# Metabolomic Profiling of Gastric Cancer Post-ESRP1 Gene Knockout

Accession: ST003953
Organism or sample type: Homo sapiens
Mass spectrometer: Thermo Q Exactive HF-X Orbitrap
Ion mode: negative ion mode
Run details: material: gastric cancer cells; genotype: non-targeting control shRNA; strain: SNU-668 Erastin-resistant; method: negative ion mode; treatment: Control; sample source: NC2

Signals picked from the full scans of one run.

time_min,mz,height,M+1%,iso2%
0.11,443.6773,2.9e5,-,-
0.11,176.8834,2.8e5,-,-
0.11,207.9306,1.8e6,7,-
0.11,230.9085,1.1e6,-,-
0.11,225.8968,7.7e5,-,-
0.12,197.9017,9.0e5,-,-
0.12,120.9538,7.0e5,-,-
0.13,235.9257,1.0e6,13,-
0.13,210.8507,3.8e5,-,-
0.13,197.7573,4.0e5,-,-
0.14,439.6834,4.8e5,-,-
0.14,441.6803,4.8e5,-,-
0.15,227.8939,2.8e5,-,-
0.16,116.9029,4.4e5,-,-
0.17,116.9047,4.7e5,-,-
0.18,102.9557,1.3e6,-,-
0.19,96.9685,1.1e6,-,-
0.23,579.0259,2.9e5,-,-
0.24,118.9258,5.5e5,-,-
0.26,178.9770,6.4e5,-,-
0.27,91.0177,5.3e5,-,-
0.27,92.9268,1.3e6,-,-
0.28,166.9235,3.5e5,-,-
0.29,164.9264,9.8e5,-,-
0.29,91.0189,6.5e5,-,-
0.30,117.9276,1.7e6,-,-
0.30,154.8976,4.2e5,-,-
0.30,80.9737,1.4e6,-,-
0.30,96.9685,1.1e6,-,-
0.30,118.9258,4.8e5,-,-
0.33,117.9276,1.7e6,-,-
0.33,130.0863,1.2e6,-,-
0.33,96.9685,1.1e6,-,-
0.33,94.9239,9.4e5,-,-
0.33,92.9269,1.3e6,-,-
0.34,103.0389,4.1e5,-,-
0.35,117.9276,1.6e6,-,-
0.35,114.9330,8.0e5,-,-
0.36,174.9553,1.8e6,-,-
0.36,130.0863,1.1e6,-,-
